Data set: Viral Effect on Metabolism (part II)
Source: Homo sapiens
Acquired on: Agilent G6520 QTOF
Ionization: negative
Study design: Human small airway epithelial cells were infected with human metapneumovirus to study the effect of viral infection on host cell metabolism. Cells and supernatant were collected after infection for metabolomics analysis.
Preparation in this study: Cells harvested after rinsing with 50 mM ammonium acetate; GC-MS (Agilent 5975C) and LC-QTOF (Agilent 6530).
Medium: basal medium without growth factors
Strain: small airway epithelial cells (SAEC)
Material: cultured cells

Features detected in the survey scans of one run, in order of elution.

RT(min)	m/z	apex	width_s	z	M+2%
14.34	202.054	2.3e3	82	-	-
14.34	444.245	9.6e2	14	-	-
14.34	516.293	9.6e2	13	-	-
14.36	599.377	1.6e3	75	-	-
14.37	565.323	9.7e2	8	-	-
14.39	196.993	1.8e3	27	-	-
14.39	230.989	1.4e3	51	-	-
14.39	263.042	1.3e3	10	-	-
14.39	513.286	1.2e3	64	-	-
14.41	463.281	1.6e3	8	-	-
14.41	244.905	1.3e3	17	-	-
14.41	130.993	1.1e3	40	-	-
14.42	263.039	1.8e3	82	-	-
14.42	351.097	1.1e3	33	-	-
14.42	497.275	1.1e3	72	-	-
14.42	474.275	1.0e3	42	-	-
14.44	435.285	2.5e3	178	-	-
14.44	391.243	1.1e3	10	-	-
14.47	271.023	1.3e3	9	-	-
14.47	351.094	1.1e3	6	-	-
14.47	477.318	9.3e2	11	-	-
14.49	325.019	1.7e3	87	-	-
14.49	460.308	1.3e3	11	-	-
14.52	463.287	1.7e3	20	-	-
14.52	417.270	1.6e3	62	-	-
14.52	210.915	1.0e3	63	-	-
14.52	297.199	9.7e2	23	-	-
14.54	232.925	2.5e3	18	-	-
14.56	621.350	9.7e2	75	-	-
14.57	255.026	1.2e3	21	-	-
14.57	501.265	9.2e2	19	-	-
14.59	513.291	1.3e3	24	-	-
14.59	230.995	1.2e3	13	-	-
14.61	515.292	2.0e3	78	-	-
14.61	470.256	1.4e3	27	-	-
14.61	471.264	1.2e3	13	-	-
14.61	592.328	9.3e2	25	-	-
14.62	489.281	2.8e3	6	-	-
14.62	461.285	2.6e3	83	-	-
14.62	445.278	1.0e3	10	-	-
14.62	444.242	1.0e3	7	-	-
14.62	530.298	9.8e2	14	-	-
14.62	375.180	9.3e2	12	-	-
14.64	487.281	3.0e3	95	-	-
14.64	274.053	1.7e3	50	-	-
14.64	262.080	1.3e3	18	-	-
14.64	503.280	1.1e3	8	-	-
14.66	388.132	1.2e3	109	-	-
14.66	450.305	1.1e3	5	-	-
14.66	352.036	1.0e3	21	-	-
14.66	425.952	9.9e2	18	-	-
14.67	351.042	1.4e3	16	-	-
14.69	141.065	1.4e3	12	-	-
14.69	146.047	1.3e3	18	-	-
14.69	179.047	1.2e3	9	-	-
14.69	184.109	1.1e3	13	-	-
14.69	185.057	1.0e3	11	-	-
14.69	183.013	9.3e2	10	-	-
14.71	167.045	1.7e3	8	-	-
14.71	197.054	1.7e3	17	-	-
14.71	155.083	1.3e3	17	-	-
14.71	635.359	1.3e3	72	-	-
14.71	179.044	1.2e3	13	-	-
14.71	242.077	1.1e3	17	-	-
14.71	733.035	9.6e2	12	-	-
14.72	160.007	3.1e3	12	-	-
14.72	210.087	2.1e3	13	-	-
14.72	145.061	1.9e3	16	-	-
14.72	711.053	1.8e3	12	-	-
14.72	351.049	1.4e3	9	-	-
14.72	409.977	1.1e3	19	-	-
14.72	308.233	1.1e3	13	-	-
14.72	320.026	1.1e3	12	-	-
14.74	695.078	2.9e3	12	1	34
14.74	403.970	2.4e3	19	-	-
14.74	689.071	1.7e3	13	1	37
14.74	155.081	1.5e3	8	-	-
14.74	613.158	1.1e3	11	-	-
14.74	310.071	1.1e3	9	-	-
14.76	372.022	2.4e3	15	-	-
14.76	679.105	1.9e3	12	1	-
14.76	262.084	1.4e3	9	-	-
14.76	198.087	1.4e3	15	-	-
14.76	153.067	1.2e3	16	-	-
14.76	717.061	1.1e3	13	-	-
14.76	145.093	9.6e2	12	-	-
14.77	260.088	2.9e3	13	-	-
14.77	181.060	1.5e3	11	-	-
14.79	238.085	1.6e3	16	-	-
14.81	127.052	1.1e3	18	-	-
14.82	365.229	1.2e3	9	-	-
14.82	488.962	1.2e3	24	-	-
14.84	460.302	1.2e3	34	-	-
14.84	661.365	9.4e2	35	-	-
14.86	417.271	1.1e3	19	-	-
14.86	444.243	9.6e2	10	-	-
14.87	488.278	1.5e3	45	-	-
14.87	474.267	1.1e3	17	-	-
14.89	291.102	1.6e3	85	-	-
14.91	470.254	1.4e3	46	-	-
14.91	205.053	1.3e3	35	-	-
14.91	418.248	1.2e3	20	-	-
14.92	339.032	1.2e3	30	-	-
14.92	462.277	1.0e3	29	-	-
14.94	274.057	1.4e3	14	-	-
14.94	605.998	9.5e2	11	-	-
14.96	285.097	2.8e3	43	-	-
14.96	206.073	1.7e3	10	-	-
14.96	438.965	1.6e3	22	-	-
14.96	503.274	1.2e3	19	-	-
14.96	334.143	1.1e3	66	-	-
14.96	192.067	1.0e3	4	-	-
14.97	488.971	1.1e3	8	-	-
14.97	472.253	1.0e3	15	-	-
14.99	489.279	2.5e3	47	-	-
14.99	471.263	1.4e3	36	-	-
14.99	423.025	9.4e2	10	-	-
15.02	255.025	1.5e3	6	-	-
15.02	280.984	1.4e3	47	-	-
15.02	502.251	1.0e3	15	-	-
15.02	417.264	9.9e2	9	-	-
15.02	407.056	9.4e2	8	-	-
15.02	277.054	9.3e2	20	-	-
15.04	318.148	9.7e2	43	-	-
15.04	540.316	9.7e2	19	-	-
15.06	330.980	1.7e3	5	-	-
15.06	196.994	1.7e3	50	-	-
15.06	624.404	1.0e3	28	-	-
15.07	463.285	1.5e3	8	-	-
15.07	192.070	1.1e3	31	-	-
15.09	329.052	1.4e3	4	-	-
15.12	325.019	1.8e3	27	-	-
15.12	132.997	1.4e3	57	-	-
15.12	448.272	1.2e3	13	-	-
15.12	244.906	1.1e3	70	-	-
15.12	503.283	1.0e3	20	-	-
15.12	474.274	1.0e3	6	-	-
15.14	388.969	1.5e3	22	-	-
15.14	271.082	9.6e2	16	-	-
15.16	180.992	1.3e3	72	-	-
15.16	276.049	9.8e2	26	-	-
15.17	330.986	1.4e3	15	-	-
15.17	417.269	1.4e3	38	-	-
15.17	450.312	1.3e3	55	-	-
15.17	360.067	1.2e3	9	-	-
15.17	241.215	9.6e2	5	-	-
15.19	260.108	2.1e3	11	-	-
15.19	391.250	1.2e3	7	-	-
15.19	637.339	9.6e2	6	-	-
15.21	156.951	1.3e3	38	-	-
15.21	339.030	1.2e3	25	-	-
15.21	418.249	1.2e3	11	-	-
15.21	372.125	9.4e2	12	-	-
15.22	176.979	1.0e3	13	-	-
15.22	263.105	9.9e2	26	-	-
15.22	472.254	9.6e2	11	-	-
15.22	375.183	9.3e2	22	-	-
15.24	202.054	1.9e3	56	-	-
15.24	227.201	1.7e3	55	-	-
15.24	423.273	1.2e3	5	-	-
15.24	592.331	9.4e2	60	-	-
15.26	193.054	2.4e3	163	-	-
15.26	274.053	1.5e3	26	-	-
15.27	245.109	9.7e2	13	-	-
15.29	463.284	1.5e3	26	1	-
15.29	515.291	1.4e3	12	-	-
15.29	271.020	1.4e3	23	-	-
15.29	364.237	1.2e3	139	-	-
15.29	210.916	1.1e3	47	-	-
15.31	473.283	2.4e3	154	-	-
15.31	347.211	1.4e3	115	-	-
15.31	404.229	9.3e2	17	-	-
15.32	235.181	1.6e3	151	-	-
15.32	432.265	1.4e3	83	-	-
15.32	448.270	1.3e3	56	-	-
15.32	288.974	9.4e2	15	-	-
15.34	366.986	1.9e3	13	-	-
15.34	609.352	1.5e3	53	-	-
15.34	345.087	1.4e3	17	-	-
15.34	475.299	1.3e3	48	-	-
15.34	365.229	1.3e3	9	-	-
15.34	325.174	1.3e3	14	-	-
15.34	361.189	9.4e2	17	-	-
15.36	291.097	1.6e3	17	-	-
15.36	261.126	1.2e3	18	-	-
15.36	472.260	1.0e3	15	-	-
15.36	134.971	9.2e2	24	-	-
15.37	313.052	2.6e3	10	1	-
15.37	755.456	1.1e3	154	-	-
15.37	261.063	1.1e3	12	-	-
15.37	293.114	1.0e3	11	-	-
15.37	128.035	1.0e3	12	-	-
15.39	318.148	9.3e2	42	-	-
15.41	253.217	1.2e3	52	-	-
15.42	232.924	2.9e3	82	-	-
15.42	220.066	1.7e3	27	1	-
15.42	130.050	1.1e3	8	-	-
15.42	495.273	9.8e2	29	-	-
15.44	205.063	1.4e3	6	-	-
15.44	272.150	1.3e3	14	-	-
